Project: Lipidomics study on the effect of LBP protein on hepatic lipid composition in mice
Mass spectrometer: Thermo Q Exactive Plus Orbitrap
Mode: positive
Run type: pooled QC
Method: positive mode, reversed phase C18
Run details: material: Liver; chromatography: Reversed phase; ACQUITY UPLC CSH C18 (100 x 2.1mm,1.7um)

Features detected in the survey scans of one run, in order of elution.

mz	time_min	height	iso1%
274.2733	14.56	2.6e6	-
263.1271	14.56	2.3e6	-
251.1274	14.56	2.2e6	-
781.6118	14.56	2.1e6	58
341.3192	14.56	1.9e6	-
495.3455	14.56	1.8e6	-
563.4081	14.56	1.7e6	-
549.3929	14.56	1.7e6	-
589.4245	14.56	1.5e6	-
1612.2298	14.56	1.5e6	116
576.4113	14.56	1.4e6	-
427.2832	14.56	1.3e6	-
585.5380	14.56	1.3e6	-
968.7499	14.56	1.3e6	-
463.4289	14.56	1.3e6	-
313.2881	14.56	1.1e6	-
439.2834	14.56	1.1e6	-
867.6453	14.56	1.1e6	-
824.6728	14.56	1.1e6	59
271.2411	14.56	9.6e5	-
962.7794	14.57	5.4e6	74
919.7365	14.57	1.9e6	-
761.6476	14.57	1.2e6	-
834.7151	14.61	5.3e6	61
866.7741	14.61	2.0e6	62
984.7623	14.61	1.2e6	-
1438.9721	14.61	1.1e6	-
664.6600	14.63	1.6e7	51
860.7311	14.63	5.3e6	62
646.6489	14.63	5.2e6	45
945.6920	14.63	4.9e6	68
972.7683	14.63	3.5e6	77
686.6415	14.63	1.6e6	-
961.6677	14.63	1.3e6	-
1024.8337	14.63	1.3e6	-
855.7436	14.63	1.2e6	-
894.8015	14.63	1.1e6	-
930.7719	14.63	9.2e5	-
652.6599	14.65	1.6e7	43
800.6757	14.65	2.4e6	72
896.7697	14.65	2.3e6	-
882.7588	14.65	1.9e6	-
921.7513	14.65	1.6e6	-
977.7247	14.65	1.1e6	-
952.7382	14.65	9.2e5	-
1464.9874	14.67	6.5e6	98
213.1634	14.67	5.4e6	-
201.1635	14.67	3.7e6	-
843.6476	14.67	3.7e6	64
553.4966	14.67	3.7e6	48
919.6775	14.67	3.5e6	68
1016.7685	14.67	2.3e6	88
995.7104	14.67	2.0e6	81
227.1790	14.67	2.0e6	-
622.6497	14.67	1.5e6	45
1439.9748	14.67	9.5e5	-
819.6473	14.69	8.3e6	63
793.6302	14.69	4.3e6	-
876.7068	14.69	3.0e6	71
934.7451	14.69	2.5e6	60
1488.9874	14.69	1.7e6	93
865.7616	14.69	1.7e6	-
724.6437	14.69	1.6e6	50
835.6198	14.69	1.6e6	74
882.7143	14.69	1.3e6	-
935.6504	14.69	1.2e6	57
986.7786	14.69	1.1e6	-
959.7511	14.69	9.8e5	-
214.1713	14.69	9.1e5	-
767.6150	14.71	6.1e6	55
895.7347	14.71	2.9e6	-
1448.9644	14.71	1.5e6	-
1081.3071	14.73	1.1e7	-
1095.3222	14.73	4.5e6	-
832.7008	14.73	4.2e6	69
846.7540	14.73	3.6e6	65
263.5703	14.73	2.2e6	-
264.0698	14.73	2.0e6	-
832.7389	14.73	1.8e6	53
869.6618	14.75	6.2e6	63
1096.3228	14.75	5.5e6	97
263.8203	14.75	2.1e6	-
264.3197	14.75	1.2e6	-
263.5790	14.75	9.5e5	-
263.8290	14.75	9.1e5	-
1515.0037	14.77	1.4e7	95
872.7708	14.77	3.7e6	-
858.7135	14.77	3.7e6	43
647.5032	14.77	3.3e6	55
794.6361	14.77	3.1e6	-
850.6901	14.77	3.0e6	51
894.7426	14.77	3.0e6	-
1497.9763	14.77	3.0e6	83
949.8048	14.77	2.4e6	-
885.6356	14.77	1.9e6	74
1447.9622	14.77	1.9e6	-
216.1733	14.77	9.8e5	-
646.6493	14.80	9.6e6	44
750.6599	14.80	4.6e6	57
765.7799	14.80	1.8e6	62
751.7646	14.80	1.3e6	-
1519.9562	14.80	1.1e6	88
972.7695	14.82	5.6e6	59
898.7863	14.82	5.0e6	56
844.7285	14.82	3.7e6	27
884.7732	14.82	2.7e6	62
874.7274	14.82	1.1e6	49
977.7244	14.82	9.8e5	-
776.6751	14.84	5.6e6	51
906.8456	14.84	8.6e5	-
917.7929	14.85	5.6e6	77
895.6791	14.85	4.4e6	49
911.6513	14.85	1.2e6	79
909.7745	14.85	9.3e5	-
971.7087	14.88	7.7e6	61
1050.8486	14.88	2.8e6	80
972.8541	14.88	2.6e6	73
987.6831	14.88	2.3e6	70
958.8423	14.88	2.0e6	66
1036.8353	14.88	1.7e6	83
810.7168	14.88	1.2e6	73
241.9357	14.88	9.1e5	-
1023.8188	14.88	9.0e5	-
888.7626	14.90	1.5e7	63
902.7216	14.90	2.5e6	61
241.6845	14.90	1.4e6	-
1541.0202	14.90	9.6e5	95
1042.7847	14.92	8.3e6	86
886.7457	14.92	7.9e6	62
942.8080	14.92	6.1e6	60
845.6611	14.92	4.5e6	60
998.8732	14.92	2.5e6	68
984.8582	14.92	1.8e6	65
861.6360	14.92	1.1e6	-
970.8393	14.92	1.1e6	66
758.5685	14.94	1.0e7	42
806.5684	14.94	7.9e6	53
782.5681	14.94	7.9e6	43
786.5990	14.94	5.5e6	46
876.8002	14.94	5.5e6	-
760.5830	14.94	5.4e6	41
924.7999	14.94	5.2e6	62
810.6000	14.94	4.9e6	46
871.6779	14.94	3.3e6	64
834.5996	14.94	2.1e6	-
871.7464	14.94	2.0e6	-
769.5564	14.94	1.9e6	-
901.8026	14.94	1.6e6	-
648.6286	14.94	1.6e6	-
765.5246	14.94	1.4e6	53
980.8270	14.94	1.3e6	81
744.5532	14.94	1.2e6	-
905.8350	14.94	1.1e6	-
765.5758	14.94	1.1e6	-
734.5689	14.94	9.6e5	-
369.3507	14.96	1.2e7	34
990.7534	14.96	8.3e6	69
680.5980	14.96	4.7e6	49
1414.9721	14.96	4.4e6	84
635.5403	14.96	4.1e6	-
836.7321	14.96	4.0e6	56
878.8146	14.96	3.3e6	64
941.7951	14.96	3.1e6	-
974.8152	14.96	2.9e6	75
623.5032	14.96	2.8e6	-
249.1844	14.96	2.5e6	-
1518.0173	14.96	2.5e6	-
960.8056	14.96	1.8e6	86
994.8417	14.96	1.8e6	76
952.8229	14.96	1.4e6	-
903.8205	14.96	1.3e6	-
968.8213	14.96	1.3e6	89
301.2311	14.96	1.2e6	-
222.6770	14.96	1.0e6	-
1491.0037	14.98	1.1e7	85
573.4865	14.98	1.1e7	40
921.6926	14.98	5.8e6	64
1474.9763	14.98	2.6e6	-
947.7788	14.98	2.0e6	-
937.6670	14.98	1.8e6	82
229.4315	14.98	1.6e6	-
858.7571	14.98	1.6e6	59
1397.9444	14.98	1.1e6	86
946.8372	14.98	1.0e6	71
1423.9604	15.00	9.9e6	80
1000.8325	15.00	4.9e6	76
986.8181	15.00	4.2e6	82
1445.9392	15.00	2.3e6	87
229.1806	15.00	2.3e6	24
911.7907	15.00	1.8e6	-
229.1877	15.00	1.5e6	-
1024.8306	15.00	1.4e6	72
571.4707	15.00	1.4e6	-
957.7651	15.00	1.1e6	-
229.4384	15.00	9.5e5	-
1010.8171	15.00	9.5e5	-
826.6907	15.02	9.1e6	60
884.7294	15.02	6.2e6	57
892.7907	15.02	5.1e6	66
862.7451	15.02	4.6e6	65
